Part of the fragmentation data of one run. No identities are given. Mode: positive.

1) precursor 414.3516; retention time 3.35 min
# Product m/z, Abund [%]
93.0701, 4
107.0840, 7
109.1000, 9
114.0892, 10
119.0864, 5
121.1002, 11
124.1112, 7
126.1272, 13
131.0835, 5
133.0996, 13
135.1154, 4
143.0848, 3
145.1004, 14
147.1155, 18
151.1119, 5
157.1012, 37
159.1166, 24
171.1166, 11
173.1321, 6
175.1124, 18
177.1258, 5
183.1147, 3
185.1334, 7
197.1323, 9
211.1482, 8
213.1618, 4
224.1561, 4
225.1638, 5
253.1952, 100
254.1995, 18
271.2059, 72
272.2090, 15
396.3260, 98
397.3289, 29
398.3313, 4
412.3214, 7

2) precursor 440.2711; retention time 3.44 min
# Product m/z, Abund [%]
91.0544, 6
108.0798, 22
120.0793, 8
121.0984, 6
136.0748, 7
145.1008, 8
146.0260, 7
150.0937, 7
161.0639, 5
162.0920, 9
163.1104, 5
179.0728, 6
209.0993, 5
215.1414, 5
255.1423, 8
256.0994, 6
257.0811, 5
258.2111, 5
261.1680, 5
269.1604, 12
275.1151, 5
286.1613, 9
287.1750, 96
288.1800, 11
297.1177, 5
298.1518, 5
315.1715, 100
316.1774, 26
339.2186, 6
438.2978, 5

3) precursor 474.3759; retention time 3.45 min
# Product m/z, Abund [%]
121.1003, 4
131.0847, 6
135.1152, 2
140.1075, 3
145.1012, 5
147.1162, 6
149.0961, 21
150.0998, 3
159.1165, 4
161.1323, 35
162.1314, 6
163.1116, 13
173.1309, 3
215.1794, 3
255.2110, 33
256.2142, 5
273.2210, 100
274.2254, 23
275.2289, 2
357.2810, 2
385.3105, 30
386.3133, 8
396.3255, 17
397.3201, 6
414.3369, 99
415.3395, 26
416.3414, 4
456.3479, 15
457.3507, 4

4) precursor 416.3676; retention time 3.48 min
# Product m/z, Abund [%]
105.0696, 3
107.0850, 5
109.1005, 3
114.0902, 8
121.1009, 3
124.1111, 6
126.1265, 10
133.0998, 5
135.1161, 5
145.1006, 7
147.1161, 17
149.1318, 3
151.1118, 3
159.1164, 11
161.1320, 96
162.1353, 13
163.1113, 5
173.1327, 8
199.1484, 4
213.1650, 3
215.1787, 3
255.2110, 74
256.2144, 15
273.2216, 100
274.2251, 19
398.3419, 90
399.3440, 28
400.3462, 3

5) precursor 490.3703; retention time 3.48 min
# Product m/z, Abund [%]
121.0638, 7
147.1162, 4
156.1014, 2
159.1171, 3
161.0954, 6
161.1326, 10
164.1067, 3
165.0907, 6
173.1324, 3
178.1228, 6
179.1072, 3
182.1161, 2
196.1330, 3
215.1792, 2
255.2112, 33
256.2147, 7
273.2216, 55
274.2251, 9
383.2946, 29
384.2974, 9
394.3091, 2
401.3049, 3
412.3215, 32
413.3246, 10
430.3321, 100
431.3360, 31
432.3348, 4
472.3418, 15
473.3452, 5

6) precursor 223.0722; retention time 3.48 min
# Product m/z, Abund [%]
118.9957, 7
132.9611, 6
133.0104, 8
149.0243, 6
151.0253, 6
167.9973, 6
169.0340, 55
171.0116, 7
178.9764, 5
179.0050, 6
180.9764, 5
191.0011, 100
192.0002, 14
192.9971, 12
194.9974, 5
196.9836, 6
197.9743, 5
198.9882, 8
207.0341, 65
208.0325, 27
208.9662, 7
209.0125, 98
210.0104, 21
210.9495, 4
211.0101, 24
214.9823, 18
215.9890, 9
216.9835, 6
217.0173, 5

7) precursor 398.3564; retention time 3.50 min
# Product m/z, Abund [%]
98.0956, 100

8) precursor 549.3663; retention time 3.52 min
# Product m/z, Abund [%]
121.0636, 7
126.0913, 7
134.0936, 6
147.0404, 4
176.1035, 4
180.1114, 4
187.1243, 12
193.0826, 4
227.1549, 4
230.1717, 6
245.1607, 9
251.0453, 4
257.1656, 44
258.1755, 5
273.1606, 4
282.0961, 4
285.1352, 4
285.1611, 13
286.1640, 6
287.1712, 4
299.1753, 49
300.1825, 94
301.1848, 8
302.2005, 5
365.2406, 4
385.0778, 4
422.2414, 5
423.2530, 4
424.1863, 5
424.2605, 100
425.2628, 43
426.2762, 8
489.2505, 4
493.9948, 5
547.2599, 4
547.3294, 15

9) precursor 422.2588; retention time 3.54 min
# Product m/z, Abund [%]
108.0804, 3
126.0924, 3
130.0642, 100
131.0668, 10
138.0912, 2
168.1009, 34
169.1072, 6
180.1015, 44
181.1062, 6
182.1263, 3
190.0943, 2
207.0175, 2
227.1661, 3
233.1640, 3
240.2328, 3
246.1453, 2
247.0869, 2
258.0314, 4
275.1763, 4
286.0268, 17
287.1237, 2
288.0208, 3
293.1833, 4
294.1883, 3
295.1441, 8
331.2211, 4
339.2142, 3
385.3122, 4

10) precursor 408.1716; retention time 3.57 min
# Product m/z, Abund [%]
205.0745, 2
206.0845, 7
207.0897, 3
263.0821, 100
264.0833, 21
281.0927, 27
282.1036, 3
291.0719, 4
309.0845, 17
310.0937, 3
339.2274, 3

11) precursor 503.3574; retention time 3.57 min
# Product m/z, Abund [%]
187.1453, 2
255.1226, 2
255.1867, 100
256.1907, 38
257.1992, 7
273.2169, 2
309.0877, 2
365.2466, 3
378.2521, 5
379.2609, 11
380.2675, 8

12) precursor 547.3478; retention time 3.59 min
# Product m/z, Abund [%]
255.1496, 41
256.1533, 7
271.1434, 3
362.2220, 2
422.2436, 100
423.2467, 28
424.2508, 4

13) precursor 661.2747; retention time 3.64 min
# Product m/z, Abund [%]
115.0435, 4
162.0958, 4
204.1228, 9
305.1137, 4
337.2389, 6
350.9863, 5
437.2201, 5
550.1493, 5
558.2053, 8
559.1650, 5
559.2148, 26
560.2203, 14
561.2247, 11
587.2093, 11
593.2760, 4
602.0199, 8
619.2393, 100
620.2422, 76
621.2360, 19
629.2276, 5
659.4016, 4

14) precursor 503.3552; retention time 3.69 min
# Product m/z, Abund [%]
241.1696, 4
255.1852, 100
256.1914, 32
257.1631, 2
257.1966, 5
378.2502, 7
380.2657, 7
381.2757, 4
382.2818, 3
503.3626, 10

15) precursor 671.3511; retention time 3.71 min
# Product m/z, Abund [%]
161.1310, 5
171.1219, 4
179.1006, 4
203.0509, 6
289.1246, 4
299.0666, 4
315.1071, 4
338.1691, 4
344.1432, 5
347.0964, 15
365.1022, 31
367.2516, 6
417.0689, 4
421.1367, 10
509.1831, 4
509.2711, 100
510.2205, 4
510.2766, 26
669.3121, 4

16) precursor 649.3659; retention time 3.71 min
# Product m/z, Abund [%]
91.0403, 6
91.0551, 6
93.0692, 6
95.0859, 12
107.0847, 14
109.0998, 7
117.0673, 7
119.0855, 7
121.1004, 20
123.1158, 20
127.0387, 7
133.1011, 12
135.0906, 6
135.1170, 47
136.1210, 9
145.1007, 14
147.1165, 11
149.0984, 11
149.1311, 23
159.1159, 18
161.1290, 6
163.0602, 6
163.1116, 5
173.1300, 27
205.1965, 19
215.1791, 84
216.1844, 12
233.1909, 100
234.1980, 13
251.2032, 16
267.1515, 5
277.1084, 5
307.2292, 32
308.2313, 10
325.2371, 17
326.2460, 6

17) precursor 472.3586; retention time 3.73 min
# Product m/z, Abund [%]
101.0184, 4
105.0688, 4
121.1013, 6
125.1005, 4
131.0831, 4
135.1163, 11
145.1003, 5
147.1138, 4
149.0932, 15
149.1256, 6
161.0951, 4
161.1352, 25
162.1327, 14
163.1093, 9
165.0913, 7
171.1191, 4
177.1259, 4
180.1369, 5
199.1414, 4
201.1676, 5
213.1633, 6
251.1673, 4
253.1960, 6
271.2063, 98
272.2091, 25
273.2228, 6
355.2607, 6
383.2925, 26
384.2964, 5
394.3112, 16
395.3043, 7
412.3229, 100
413.3209, 35
414.3319, 5
454.3277, 12
455.3410, 4

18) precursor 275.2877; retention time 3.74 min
# Product m/z, Abund [%]
88.0708, 5
89.0756, 3
91.0544, 4
102.0886, 25
105.0548, 4
106.0854, 38
137.0604, 9
191.0853, 4
212.2359, 4
230.2224, 5
230.2474, 21
256.2633, 100
257.2662, 23
258.2898, 4
272.2626, 4

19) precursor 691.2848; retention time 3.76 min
# Product m/z, Abund [%]
272.1149, 22
355.2151, 26
458.1875, 24
471.1119, 36
472.1169, 35
513.1796, 23
514.1895, 41
529.1441, 63
539.9980, 37
540.0422, 22
563.2264, 24
573.2427, 52
575.2276, 23
585.2053, 22
589.2309, 27
599.2142, 28
600.2142, 25
601.2315, 68
602.2369, 73
609.2573, 25
617.2282, 66
618.2431, 40
619.2200, 34
631.2454, 28
632.2415, 57
633.2626, 37
634.2469, 36
659.2327, 21
660.2448, 68
661.2474, 45
662.2054, 23
662.2604, 21
675.2385, 33
676.2329, 100
677.2440, 62
678.2331, 29

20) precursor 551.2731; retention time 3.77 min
# Product m/z, Abund [%]
95.0845, 4
99.0400, 3
107.0853, 5
109.1008, 3
110.1089, 3
117.0685, 3
119.0823, 8
121.1020, 9
123.1162, 8
127.0395, 8
131.0817, 4
132.0905, 4
133.0993, 8
135.1159, 20
136.1191, 3
145.1009, 5
147.1138, 6
149.0971, 6
149.1328, 19
159.1150, 14
165.1253, 4
173.1331, 16
175.1461, 4
187.1451, 9
191.0009, 4
191.1420, 3
205.1628, 4
205.1947, 16
215.1812, 83
216.1821, 15
233.1905, 100
234.1935, 18
307.2296, 9
325.2346, 15
326.2406, 4
549.3870, 4

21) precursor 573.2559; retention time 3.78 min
# Product m/z, Abund [%]
115.0348, 9
119.0883, 4
124.1075, 4
156.0701, 4
175.0812, 4
203.0671, 4
212.9789, 6
230.9916, 4
245.1565, 3
249.0049, 12
337.2031, 4
341.0457, 5
347.2173, 100
348.2219, 17
448.1302, 5
475.2749, 5
540.0080, 4
570.3110, 5

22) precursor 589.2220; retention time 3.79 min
# Product m/z, Abund [%]
96.0816, 21
127.0937, 12
142.9998, 12
147.0672, 12
148.0742, 12
161.0137, 16
166.0887, 12
201.0073, 29
202.0834, 12
209.0894, 11
219.0230, 26
242.9850, 17
264.9705, 35
282.9775, 89
283.9760, 13
289.1529, 31
290.1514, 12
297.1103, 13
299.0523, 13
300.9893, 100
307.1617, 57
308.1698, 12
325.1729, 13
357.0158, 21
363.1907, 35
375.0371, 13
464.0984, 13
464.1394, 52
465.1394, 16
529.1682, 25
569.3019, 17
571.2003, 12
572.1805, 13
586.0510, 12
587.3153, 27
587.4089, 14

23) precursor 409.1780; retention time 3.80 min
# Product m/z, Abund [%]
133.1005, 59
161.1329, 58
199.1455, 50
237.1637, 43
271.2254, 51
289.1079, 72
337.2121, 69
339.2272, 100
340.2237, 46
357.2284, 99
364.3036, 43
407.2365, 52

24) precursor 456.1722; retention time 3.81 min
# Product m/z, Abund [%]
147.1174, 8
159.1134, 7
161.1334, 8
197.1327, 8
203.0009, 5
206.0849, 9
219.2146, 5
235.0901, 6
235.1147, 4
263.0830, 100
264.0828, 18
281.0945, 16
282.1015, 11
287.1029, 5
291.0737, 9
294.9279, 5
302.1501, 5
309.0901, 32
310.0860, 7
369.1898, 5
397.2179, 5

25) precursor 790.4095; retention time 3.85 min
# Product m/z, Abund [%]
84.0782, 7
105.0695, 28
121.0629, 15
129.0515, 6
132.0804, 5
147.0680, 7
173.0760, 7
191.0888, 5
205.1561, 5
238.9624, 5
247.0566, 5
267.1254, 15
329.0825, 5
387.1794, 17
407.2441, 8
409.1650, 100
410.1655, 14
437.1818, 5
516.2067, 5
729.9421, 8

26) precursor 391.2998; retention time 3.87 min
# Product m/z, Abund [%]
105.0682, 9
107.0854, 10
109.0986, 7
119.0847, 8
121.1012, 20
131.0844, 9
133.1011, 13
135.1158, 10
145.1010, 20
147.1164, 31
149.1320, 11
159.1168, 19
161.1317, 17
163.1496, 6
173.1331, 11
175.1491, 9
187.1477, 17
199.1491, 19
201.1638, 38
211.1474, 7
213.1631, 19
215.1790, 100
216.1824, 19
225.1656, 9
227.1809, 12
229.1575, 9
231.1754, 9
249.1859, 7
261.1856, 12
309.2569, 37
319.2425, 7
327.2686, 46
328.2717, 9
337.2520, 16
355.2625, 31
373.2693, 8

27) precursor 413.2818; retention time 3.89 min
# Product m/z, Abund [%]
118.0847, 51
119.0870, 61
123.0814, 72
133.1013, 78
143.0858, 52
145.1010, 64
149.1292, 53
155.0107, 62
159.1198, 54
160.1259, 52
161.1336, 100
167.0006, 60
173.1292, 39
177.0163, 39
185.1341, 63
213.1623, 52
223.1529, 48
227.1457, 48
245.0207, 43
271.2202, 59
318.9090, 40
331.2130, 41
396.3302, 56
398.3441, 70
411.2151, 45
411.3073, 39

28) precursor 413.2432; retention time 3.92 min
# Product m/z, Abund [%]
86.0675, 10
93.0708, 11
98.9853, 38
109.1009, 13
114.0919, 15
126.1331, 9
146.1138, 10
155.0108, 64
159.1202, 19
161.1333, 55
162.1361, 17
177.1301, 12
187.1527, 9
193.0918, 9
197.1293, 12
253.1940, 18
271.2075, 100
272.2074, 10
281.0569, 10
331.2194, 12
396.3248, 46
397.3353, 20
411.2190, 9

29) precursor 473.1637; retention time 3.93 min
# Product m/z, Abund [%]
105.0678, 37
107.0883, 17
121.1026, 17
135.1135, 33
143.0866, 16
145.1053, 23
147.1188, 17
159.1149, 45
175.1143, 26
179.1392, 19
187.1527, 24
191.1862, 22
201.1658, 22
205.1566, 100
219.1667, 29
220.0060, 17
233.1914, 23
239.1831, 22
241.1981, 17
263.0819, 17
263.1820, 19
341.1018, 25
413.3161, 19
426.3500, 21

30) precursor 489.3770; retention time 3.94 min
# Product m/z, Abund [%]
107.0832, 8
109.0993, 15
135.1161, 13
145.0994, 26
147.1151, 14
149.0947, 7
159.1167, 12
161.1313, 18
163.1130, 8
163.1474, 15
173.1289, 8
175.1508, 13
177.1640, 23
185.1330, 10
187.1499, 45
189.1639, 44
191.1791, 15
199.1476, 13
201.1624, 65
202.1684, 13
203.1777, 18
204.1850, 7
205.1157, 7
205.1597, 100
206.1617, 21
207.1738, 18
208.1773, 8
217.1598, 9
219.1728, 35
233.1512, 7
247.1632, 9
395.3295, 16
407.3293, 36
408.3412, 18
425.3387, 18
453.3281, 8

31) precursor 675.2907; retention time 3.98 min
# Product m/z, Abund [%]
445.1893, 5
485.1743, 7
495.1758, 9
497.1826, 10
498.1801, 9
513.1801, 5
515.1891, 6
530.2231, 4
555.1860, 29
556.1910, 11
557.2075, 14
558.2126, 7
570.2012, 4
573.1931, 14
574.2164, 8
585.2449, 6
587.2471, 7
588.2307, 5
589.2140, 4
601.2310, 7
617.2350, 16
618.2225, 6
619.2322, 7
631.2227, 4
643.2346, 38
644.2471, 60
645.2436, 48
646.2427, 20
647.2612, 5
657.2602, 27
658.2586, 13
659.2452, 6
660.2419, 100
661.2463, 35
662.2471, 31
663.2479, 7

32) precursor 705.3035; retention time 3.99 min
# Product m/z, Abund [%]
84.0802, 25
140.0737, 25
175.1141, 25
399.2057, 25
400.1283, 53
412.1443, 24
488.1849, 25
555.1892, 28
571.1836, 28
615.2534, 66
617.2437, 53
618.2078, 25
620.2380, 42
631.1956, 29
631.2507, 56
644.0025, 29
645.0107, 38
646.2651, 80
647.2645, 34
648.2607, 27
674.2558, 35
675.2419, 40
677.2680, 36
685.3360, 27
690.2566, 100
691.2518, 49
692.2593, 37
703.3895, 43

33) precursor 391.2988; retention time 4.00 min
# Product m/z, Abund [%]
105.0687, 32
107.0849, 34
109.1002, 19
119.0845, 26
121.0988, 22
133.1013, 37
135.1161, 25
143.0841, 16
145.1010, 43
147.1160, 74
149.1322, 33
159.1171, 36
161.1324, 82
171.1166, 19
173.1322, 26
175.1486, 31
185.1311, 22
187.1472, 41
199.1473, 59
201.1633, 67
211.1467, 21
213.1639, 60
215.1800, 100
225.1634, 16
227.1804, 30
229.1581, 19
255.1734, 16
309.2574, 84
310.2601, 21
319.2425, 19
327.2707, 77
328.2708, 19
337.2521, 46
355.2629, 79
356.2697, 24
373.2749, 19

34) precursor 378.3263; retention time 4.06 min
# Product m/z, Abund [%]
94.0731, 5
95.0603, 18
121.0716, 5
133.9697, 6
194.0911, 4
249.1190, 4
305.2484, 5
305.2973, 100
306.3021, 15
332.3028, 56
333.3081, 20
334.3208, 17
335.3213, 7
343.2751, 5
355.1902, 6

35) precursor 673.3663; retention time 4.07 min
# Product m/z, Abund [%]
101.0238, 29
179.0660, 31
196.9928, 30
201.1630, 39
203.0479, 30
211.1009, 29
222.0457, 30
233.0763, 29
331.9521, 33
511.2939, 84
512.2918, 64
547.3154, 31
557.1949, 29
622.0206, 38
643.2297, 78
644.2418, 49
645.2443, 42
657.2540, 100

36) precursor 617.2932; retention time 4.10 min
# Product m/z, Abund [%]
145.1031, 2
155.0136, 2
203.0534, 2
261.2242, 2
265.0087, 4
283.0182, 100
284.0258, 7
335.2601, 29
336.2658, 7
393.9732, 3
413.9768, 2
477.9882, 2
540.0037, 9
558.0228, 4

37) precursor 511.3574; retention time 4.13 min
# Product m/z, Abund [%]
123.0448, 24
137.1062, 36
148.1148, 27
179.0720, 55
185.0947, 27
201.1638, 28
337.2540, 25
467.3502, 100
493.3019, 24

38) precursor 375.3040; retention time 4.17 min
# Product m/z, Abund [%]
81.0681, 19
93.0688, 16
95.0851, 19
105.0702, 24
107.0849, 37
119.0845, 18
121.1014, 24
123.1168, 23
133.0995, 25
135.1141, 58
147.1174, 51
157.1003, 19
159.1181, 20
161.1329, 42
175.1473, 23
185.1313, 30
187.1472, 46
189.1638, 25
201.1633, 40
208.1336, 19
209.1294, 54
210.1183, 23
215.1797, 57
216.1819, 19
218.1295, 32
229.1938, 20
243.2081, 38
247.1719, 22
261.1851, 27
275.1691, 20
276.1683, 18
292.2035, 76
293.1925, 30
302.1823, 100
357.2758, 64
358.2802, 24

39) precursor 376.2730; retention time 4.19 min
# Product m/z, Abund [%]
105.0696, 7
107.0853, 10
119.0848, 8
121.0984, 6
125.0713, 7
126.0562, 6
131.0860, 6
133.1012, 11
135.1180, 15
147.1180, 16
149.1331, 10
161.1332, 25
171.1167, 7
187.1483, 7
191.1218, 8
201.1598, 12
208.1458, 27
209.1281, 84
210.1307, 8
215.1857, 6
218.1292, 34
219.1149, 13
229.1897, 6
261.1889, 6
274.1908, 6
275.1738, 39
276.1772, 9
292.2034, 87
293.1889, 60
294.1858, 8
302.1869, 100
303.1876, 20
321.2600, 7
339.2706, 7
357.2747, 16
358.2501, 14

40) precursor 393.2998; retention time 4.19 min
# Product m/z, Abund [%]
167.0113, 2
197.1291, 3
209.1270, 6
210.1257, 4
218.1287, 4
275.1720, 4
292.2028, 13
293.1900, 11
302.1861, 19
358.2622, 3
376.1978, 5
376.2600, 100
377.2595, 17

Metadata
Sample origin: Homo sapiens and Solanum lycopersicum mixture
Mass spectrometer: maXis
Serum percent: 0
Extract: 70/30 methanol/water, SPE Oasis HLB
Material: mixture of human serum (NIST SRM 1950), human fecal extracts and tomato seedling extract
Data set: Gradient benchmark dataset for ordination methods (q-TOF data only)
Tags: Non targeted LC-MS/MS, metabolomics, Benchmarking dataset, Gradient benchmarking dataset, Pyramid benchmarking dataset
